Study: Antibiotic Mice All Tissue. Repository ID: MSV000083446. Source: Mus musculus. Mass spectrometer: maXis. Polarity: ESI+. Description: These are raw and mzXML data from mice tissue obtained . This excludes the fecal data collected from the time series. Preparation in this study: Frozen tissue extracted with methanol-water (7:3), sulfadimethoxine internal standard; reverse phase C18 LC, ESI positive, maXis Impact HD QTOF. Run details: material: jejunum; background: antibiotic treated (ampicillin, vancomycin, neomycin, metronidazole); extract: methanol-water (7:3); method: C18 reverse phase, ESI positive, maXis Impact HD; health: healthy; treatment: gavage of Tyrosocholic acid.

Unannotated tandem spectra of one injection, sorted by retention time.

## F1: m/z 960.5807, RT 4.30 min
m_z = [159.090,189.161,209.126,215.128,261.168,337.240,337.266,338.245,366.208,373.283,374.258,376.223,376.284,382.256,429.214,443.309,449.250,462.123,462.268,463.268,464.271,480.276,481.275,482.292,498.290,499.289,516.292,663.859,664.338,671.326,701.904,807.394,883.481,888.486,889.491,889.552]
abundance = [5,6,4,4,5,15,8,6,6,27,6,5,4,4,5,5,4,4,100,31,5,38,17,6,33,8,9,6,4,5,5,5,6,5,5,4]

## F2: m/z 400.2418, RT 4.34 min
m_z = [86.096,100.073,103.051,110.078,112.086,115.091,120.082,129.105,143.119,157.086,157.102,158.095,162.087,163.095,167.084,171.113,172.120,173.126,174.134,175.118,185.093,185.166,201.128,207.114,212.134,215.140,217.140,245.129,255.146,272.165,296.171,298.178,299.187,313.195,314.152,332.163]
abundance = [8,7,10,8,8,9,100,8,56,9,21,9,10,6,12,25,7,21,7,8,30,17,20,11,13,7,8,6,18,10,10,10,9,7,6,7]

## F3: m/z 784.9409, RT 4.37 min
m_z = [184.106,245.138,254.162,260.137,279.123,290.100,319.251,337.244,352.146,371.212,414.284,462.193,462.267,463.269,480.280,481.276,482.277,496.297,498.207,498.273,499.301,499.363,516.316,520.292,522.284,529.306,533.276,536.273,538.282,539.306,540.296,544.364,570.295,572.313,589.371,673.310]
abundance = [5,5,5,6,6,5,5,16,6,5,6,7,100,23,49,18,6,7,8,28,28,6,20,6,6,8,6,6,53,20,10,6,7,5,5,5]

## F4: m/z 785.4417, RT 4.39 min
m_z = [185.156,215.143,241.073,244.181,245.105,263.140,300.161,337.246,338.258,352.184,413.283,415.170,462.271,463.198,463.284,464.266,465.282,472.263,480.275,481.262,481.288,498.300,499.298,516.302,517.307,520.297,528.218,528.785,538.288,539.254,539.286,540.284,541.307,603.313,611.388,673.296]
abundance = [6,6,5,5,6,7,5,10,10,7,8,6,96,7,26,20,8,6,77,13,13,40,13,26,18,6,6,5,100,11,40,7,7,5,5,5]

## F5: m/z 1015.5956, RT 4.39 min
m_z = [127.088,229.152,284.174,295.221,319.242,337.258,338.258,339.265,462.210,462.273,463.216,463.277,464.279,480.172,480.284,481.281,482.290,484.332,497.076,498.296,499.212,499.257,499.297,500.289,516.305,517.157,517.323,521.296,669.413,722.854,742.865,760.335,844.146,881.473,979.544,981.505]
abundance = [5,5,7,4,6,17,7,4,10,100,8,25,8,7,78,21,7,4,6,79,5,9,19,6,34,4,5,5,5,4,5,4,6,4,4,4]

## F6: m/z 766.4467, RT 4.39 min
m_z = [126.020,131.081,143.123,177.068,204.140,208.067,227.151,229.157,237.124,266.198,319.243,330.182,337.152,337.253,338.255,353.163,364.152,366.180,382.225,462.185,462.270,463.200,463.242,463.276,464.242,464.277,465.264,480.211,480.245,480.297,481.279,498.199,498.300,499.287,628.326,673.752]
abundance = [19,6,7,6,6,7,9,7,8,5,14,5,8,35,23,6,6,6,9,13,100,9,19,41,10,22,10,6,12,29,25,7,6,13,6,5]

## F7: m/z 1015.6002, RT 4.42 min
m_z = [229.117,302.153,337.250,338.265,352.171,462.199,462.274,463.204,463.277,464.277,465.265,479.249,480.183,480.281,481.285,482.256,482.297,489.298,498.213,498.292,499.218,499.301,500.293,501.309,516.221,516.302,517.312,518.310,728.771,1013.533]
abundance = [4,4,11,7,4,15,100,7,32,13,4,4,8,64,25,4,8,4,6,76,3,22,9,3,3,21,9,3,3,3]

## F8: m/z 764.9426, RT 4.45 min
m_z = [319.236,320.171,330.153,337.257,420.263,430.207,462.264,463.211,463.262,464.262,465.253,465.280,480.284,481.275,482.266,496.290,498.224,498.288,499.295,500.301,516.303,517.311,518.311,623.328]
abundance = [4,4,3,17,4,3,100,4,30,12,7,6,93,23,9,4,6,67,25,10,43,9,4,5]

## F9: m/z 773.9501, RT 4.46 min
m_z = [337.252,462.266,463.270,464.268,480.277,481.282,482.282,498.288,499.292,500.292,516.299,517.299,518.301]
abundance = [7,100,28,10,71,20,5,63,19,6,33,11,4]

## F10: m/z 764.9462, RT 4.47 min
m_z = [211.151,337.251,462.268,463.267,464.262,480.278,481.281,482.282,498.289,499.293,500.294,516.300,517.300]
abundance = [3,18,100,28,11,71,31,4,78,16,4,34,12]

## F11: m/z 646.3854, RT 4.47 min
m_z = [174.068,186.125,199.175,201.127,212.087,215.138,215.186,217.140,219.092,227.146,227.175,251.099,252.130,255.144,263.142,283.185,286.164,302.159,304.131,326.238,330.205,337.236,337.260,353.245,360.247,381.255,433.247,462.205,462.263,463.263,478.310,480.273,498.283,561.215,643.434,644.331]
abundance = [6,7,7,8,12,100,6,6,6,8,16,7,7,6,16,6,16,6,7,8,8,11,16,6,7,6,6,12,22,15,8,6,6,7,6,6]

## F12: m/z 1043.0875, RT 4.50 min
m_z = [337.254,338.263,462.269,463.268,480.276,481.287,482.287,483.269,498.289,499.292,500.293,516.300,517.297,518.282,518.318,523.284,528.290,530.325,531.336,533.333,534.336,538.287,539.292,546.341,637.813,693.338,772.265,788.496,1013.579,1015.540,1031.586,1032.601,1033.597,1034.613,1035.592,1040.480]
abundance = [7,4,33,14,38,11,12,5,62,26,12,51,32,3,6,4,5,4,4,24,5,29,5,3,5,3,4,3,3,3,100,71,38,14,8,3]

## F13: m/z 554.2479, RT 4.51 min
m_z = [139.100,141.070,143.118,147.992,160.075,171.106,184.079,197.133,211.150,213.159,215.118,217.127,219.110,229.165,253.194,269.193,276.265,278.123,285.125,299.221,317.161,344.165,346.137,382.209,443.182,462.261,500.240,502.262,518.216,536.235,554.249]
abundance = [4,5,7,4,4,5,8,5,5,11,5,4,4,4,7,5,4,6,4,5,4,4,5,5,5,11,5,4,11,17,100]

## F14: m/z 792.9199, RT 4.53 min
m_z = [120.080,208.061,227.138,229.159,241.203,280.192,337.249,376.218,414.272,462.267,463.173,463.269,464.207,464.269,464.297,465.291,480.279,481.290,482.301,496.289,498.293,499.284,499.335,500.275,516.297,517.298,518.280,518.307,533.283,538.295,554.253,789.393]
abundance = [5,14,6,6,6,5,17,6,7,100,6,42,5,9,8,7,70,26,8,7,84,27,6,9,53,11,6,8,6,17,7,7]

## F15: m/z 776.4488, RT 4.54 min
m_z = [337.252,338.257,462.267,463.269,464.266,480.278,481.280,482.281,498.289,499.291,500.287,516.298,517.303,518.299]
abundance = [10,4,100,29,9,70,19,6,57,20,7,33,8,3]

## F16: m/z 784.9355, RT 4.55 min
m_z = [204.088,208.068,337.253,338.267,352.131,413.260,462.270,463.270,464.261,465.273,480.280,481.281,482.280,498.289,499.298,500.291,503.268,516.237,516.302,517.300,518.316,520.278,521.275,537.275,538.192,538.284,539.284,540.280,541.285,542.294,753.414]
abundance = [3,3,16,8,4,4,95,25,10,4,75,21,5,53,18,10,3,3,23,10,3,13,7,4,5,100,42,11,3,3,3]

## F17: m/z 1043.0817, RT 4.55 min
m_z = [253.137,380.242,391.195,462.270,463.274,464.277,480.277,481.279,483.272,498.212,498.288,499.291,500.285,501.286,516.293,517.290,518.309,519.287,528.380,530.344,533.325,534.323,534.362,537.276,538.276,539.291,549.268,877.437,1016.656,1031.434,1031.593,1032.585,1033.588,1034.597,1035.582]
abundance = [4,4,4,35,8,4,22,13,7,9,64,13,5,4,57,19,10,3,4,15,24,11,4,5,18,7,4,4,3,4,100,54,26,13,5]

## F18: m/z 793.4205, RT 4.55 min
m_z = [187.099,209.055,319.239,327.252,337.211,337.254,338.273,359.151,426.116,429.170,462.146,462.270,463.272,464.276,480.280,481.281,482.279,498.290,499.301,500.286,501.250,501.323,516.300,517.318,518.301,533.276,533.338,535.294,538.273,539.275,554.263,555.335,557.266,560.260,602.315,649.338]
abundance = [5,4,5,3,4,14,7,4,5,3,5,100,20,7,78,24,9,36,11,3,3,3,13,8,8,4,4,3,24,4,4,4,3,4,3,4]

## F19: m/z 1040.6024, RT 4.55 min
m_z = [187.095,340.277,460.321,462.271,463.266,464.263,480.286,481.277,482.280,483.261,498.209,498.288,499.293,500.297,501.288,502.187,516.299,517.294,518.300,522.328,523.268,528.319,533.275,533.319,534.340,538.280,539.292,786.384,1015.572,1016.584,1031.596,1032.597,1033.519,1033.593,1034.609,1036.627]
abundance = [5,3,4,33,10,4,20,7,5,5,6,46,14,9,6,3,63,18,12,5,5,5,6,17,9,26,7,4,5,4,100,48,5,14,9,4]

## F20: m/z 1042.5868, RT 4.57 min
m_z = [237.160,295.209,374.224,462.261,463.252,464.234,464.270,480.196,480.269,481.270,482.285,498.190,498.283,499.290,500.264,516.293,517.298,518.286,528.383,530.303,533.317,534.327,538.283,539.263,539.292,540.261,541.276,788.450,1013.554,1013.601,1014.506,1031.575,1032.589,1033.573,1034.604,1035.533]
abundance = [3,3,3,44,9,6,4,5,33,13,6,4,56,12,6,56,20,8,4,4,25,4,22,3,7,4,5,5,6,6,5,100,60,23,9,6]

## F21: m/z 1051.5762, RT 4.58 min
m_z = [263.152,265.178,459.239,462.268,463.276,464.273,480.227,480.279,481.250,481.296,482.277,498.178,498.292,499.292,500.299,501.282,516.232,516.299,517.311,518.298,533.324,534.319,535.318,536.313,538.280,539.282,549.247,678.376,752.082,1031.454,1031.595,1032.500,1032.586,1033.614,1034.605,1035.609]
abundance = [5,5,5,65,17,8,7,41,11,12,6,7,77,26,6,6,5,100,24,11,53,20,5,5,40,8,8,5,5,6,93,11,62,25,18,5]

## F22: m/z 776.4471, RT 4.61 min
m_z = [337.252,338.259,462.266,463.269,464.265,480.277,481.285,482.279,498.288,499.294,500.286,516.301,517.307]
abundance = [11,4,100,31,10,71,18,7,58,19,7,31,11]

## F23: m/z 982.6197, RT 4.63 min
m_z = [217.091,258.110,319.222,326.234,327.220,337.239,347.198,412.301,413.310,448.236,462.222,462.267,463.270,464.270,480.237,480.281,481.272,482.283,498.184,498.288,499.264,499.300,500.302,501.297,516.300,517.254,517.307,521.283,538.294,668.164,668.420,684.370,687.379,763.325,901.469,964.640]
abundance = [5,5,5,5,6,8,5,5,5,5,9,72,21,10,15,57,10,15,5,87,15,29,15,5,100,6,31,6,8,5,5,4,5,5,5,5]

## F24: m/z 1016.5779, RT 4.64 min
m_z = [163.059,205.103,208.065,215.106,283.124,326.258,462.220,462.272,463.278,464.241,480.278,481.186,481.233,481.282,482.274,498.197,498.291,499.178,499.292,500.304,516.293,517.212,517.299,518.260,519.320,533.293,533.331,538.283,540.285,713.393,762.429,971.467,1007.420,1013.539,1013.609,1014.591]
abundance = [7,6,6,8,6,10,11,81,25,9,59,7,6,17,20,9,100,6,25,12,64,7,17,11,10,8,11,21,8,7,6,6,6,12,11,11]

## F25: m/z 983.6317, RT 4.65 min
m_z = [430.289,462.268,463.272,464.259,465.277,480.283,481.284,482.294,498.291,499.295,500.292,501.299,516.301,517.313,518.304,519.311,538.290,965.642]
abundance = [4,30,7,3,5,54,12,6,79,30,7,4,100,30,6,4,6,4]

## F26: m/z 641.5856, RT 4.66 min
m_z = [86.098,102.058,120.080,145.096,156.100,173.087,173.128,187.071,187.147,201.084,201.124,202.128,211.141,215.139,229.118,230.124,244.164,245.077,259.085,263.142,288.121,312.151,329.207,330.168,337.257,395.287,397.313,401.211,403.159,462.267,474.285,480.283,481.284,532.188,554.243,555.239]
abundance = [6,5,6,14,4,10,5,5,7,8,100,10,6,7,17,8,23,7,6,10,5,7,5,7,6,5,5,6,4,12,5,4,5,6,5,5]

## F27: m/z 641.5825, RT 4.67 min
m_z = [86.098,101.072,104.052,120.078,129.098,136.077,141.100,145.096,157.128,158.111,173.093,185.127,187.073,187.105,187.140,201.122,202.127,227.180,229.118,243.135,244.165,272.160,284.146,288.115,295.129,302.100,320.249,330.166,383.204,385.143,385.247,462.264,463.265,480.289,512.276,554.253]
abundance = [10,7,5,7,6,8,5,13,7,4,10,6,4,6,6,100,10,5,19,8,12,5,6,4,4,5,4,12,6,5,7,16,5,5,5,10]

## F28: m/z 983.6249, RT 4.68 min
m_z = [86.097,127.036,143.124,149.011,167.077,168.068,173.130,204.084,208.061,215.127,221.093,244.155,263.134,315.181,317.216,319.242,337.254,355.273,412.284,431.230,449.304,462.192,462.268,463.266,464.288,466.200,480.275,481.274,482.269,495.217,498.293,499.299,500.284,516.296,521.270,947.025]
abundance = [10,8,8,7,8,8,9,8,6,12,7,7,17,8,7,7,19,11,7,9,7,7,100,25,7,7,64,19,7,7,39,11,7,17,12,7]

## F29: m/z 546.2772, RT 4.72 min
m_z = [84.081,86.095,102.050,104.050,120.081,126.024,127.086,129.068,129.101,155.082,158.097,171.111,175.114,183.149,188.077,201.089,203.120,204.118,205.118,211.144,215.137,219.111,227.106,227.171,231.083,231.112,232.120,243.136,244.129,255.148,263.135,300.160,337.194,462.263,480.278,490.299]
abundance = [13,16,8,16,8,11,17,8,26,29,28,8,7,20,7,10,100,10,7,16,10,7,7,7,11,14,8,8,9,8,9,7,7,9,8,14]

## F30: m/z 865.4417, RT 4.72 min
m_z = [120.079,126.021,171.112,181.096,199.108,212.107,215.136,247.142,256.128,272.120,280.164,295.140,298.169,337.250,353.194,394.202,408.214,412.221,419.196,436.213,437.211,454.230,455.229,462.265,463.271,480.273,481.286,507.291,519.259,535.282,536.291,553.299,554.296,610.321,611.337,815.433]
abundance = [9,10,12,16,10,9,8,10,21,9,23,31,9,15,10,17,10,11,16,98,29,36,14,48,10,20,15,14,9,100,35,26,9,20,10,10]

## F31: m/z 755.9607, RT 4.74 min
m_z = [120.079,126.020,129.103,130.065,132.100,147.111,187.139,200.100,202.085,208.060,215.100,242.185,260.199,300.188,302.170,310.176,328.185,337.247,351.231,357.200,371.181,373.262,389.196,462.259,463.272,464.287,480.274,481.274,482.283,494.247,498.286,499.288,520.260,586.371,744.442,755.962]
abundance = [10,10,16,6,6,11,6,6,6,7,15,6,10,9,10,11,10,17,6,7,6,8,9,33,9,6,39,12,11,7,21,7,7,8,6,100]

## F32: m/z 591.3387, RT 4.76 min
m_z = [86.096,102.050,110.068,120.078,129.100,136.072,145.055,159.072,159.090,171.110,173.121,175.112,182.094,186.120,187.106,187.140,197.122,199.067,201.122,215.129,217.131,217.152,219.111,227.098,229.148,231.096,240.126,242.181,245.139,267.111,276.124,344.143,357.244,466.323,467.321,591.335]
abundance = [8,8,10,44,28,19,6,7,16,9,10,6,7,7,6,7,14,8,9,11,6,6,6,6,6,6,9,6,7,7,6,6,6,22,13,100]

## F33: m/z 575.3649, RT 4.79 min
m_z = [86.095,126.018,147.113,159.082,159.116,161.132,187.067,209.130,253.195,254.192,267.207,269.185,297.217,300.150,321.252,349.283,367.295,377.281,378.274,379.288,395.288,396.292,500.271,502.295,503.298,504.307,505.319,519.290,520.302,521.306,522.318,523.311,524.271,538.309,542.286,560.291]
abundance = [10,11,7,5,7,9,8,5,6,7,5,13,6,5,5,8,17,14,7,5,20,11,6,71,28,25,9,6,100,34,30,13,15,6,24,27]

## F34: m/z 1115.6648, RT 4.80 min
m_z = [502.292,520.301,521.303,522.318,523.324,524.306,538.316,539.309,540.323,556.246,556.324,557.328,558.335,559.340,1112.665,1115.663]
abundance = [8,84,27,33,9,4,8,6,9,4,100,40,29,7,3,4]

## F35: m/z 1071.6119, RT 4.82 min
m_z = [462.258,480.271,498.282,502.292,503.292,516.295,520.303,521.306,522.312,538.316,539.321,556.325,557.324,558.334]
abundance = [13,6,8,9,4,5,100,38,14,7,3,25,8,3]

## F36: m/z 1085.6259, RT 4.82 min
m_z = [118.085,264.105,367.316,395.255,395.310,396.939,415.189,449.217,462.260,463.267,472.320,476.288,477.270,494.278,495.305,502.300,504.283,504.321,512.305,514.259,518.272,520.307,521.308,522.303,523.320,529.302,530.338,531.323,538.323,554.274,556.332,557.330,578.308,899.872,906.485,973.480]
abundance = [6,6,6,6,8,6,6,6,6,9,6,12,6,14,9,24,6,8,17,6,6,100,38,25,9,6,8,6,18,6,41,6,13,8,6,6]

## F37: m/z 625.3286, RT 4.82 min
m_z = [393.966,415.964,455.987,475.989,477.988,540.000,540.996,558.008,622.023,623.026,625.326]
abundance = [7,3,4,4,7,19,3,6,100,32,5]

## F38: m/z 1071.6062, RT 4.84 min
m_z = [126.021,263.134,297.248,462.266,463.271,480.273,481.282,482.275,484.244,498.276,499.288,502.292,503.292,504.315,505.316,514.286,516.291,517.292,520.254,520.306,521.228,521.309,522.316,523.267,523.324,524.325,538.310,540.323,556.325,557.328,558.343,559.347,578.315,579.310]
abundance = [4,3,3,18,4,18,5,5,3,19,4,16,5,9,4,10,9,4,7,100,4,28,82,4,27,4,10,9,28,9,9,3,8,3]

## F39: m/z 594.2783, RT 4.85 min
m_z = [103.053,109.097,110.072,120.079,130.069,136.072,159.084,166.113,170.052,173.108,183.145,184.068,187.142,199.071,199.111,211.146,213.161,217.135,223.135,227.142,235.160,240.170,244.121,251.161,259.094,288.168,328.153,381.301,479.240,555.222,560.252,576.265,578.243,578.279,579.274,594.272]
abundance = [21,21,23,25,36,51,63,24,30,20,44,26,21,21,21,23,30,33,22,23,20,28,27,25,24,20,22,24,24,20,26,20,30,36,23,100]

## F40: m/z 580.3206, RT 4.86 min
m_z = [110.067,120.083,141.050,141.102,146.120,148.004,149.009,150.051,169.131,186.126,199.146,213.163,215.128,232.170,318.171,328.154,379.271,393.213,418.312,437.308,504.317,507.304,524.252,525.307,526.285,527.277,538.345,542.291,543.310,544.298,545.309,546.303,562.324,563.326,578.302,580.326]
abundance = [10,10,6,7,7,100,11,7,6,7,7,9,8,8,6,9,6,9,8,12,9,7,11,7,21,10,7,28,9,64,29,8,10,6,15,15]
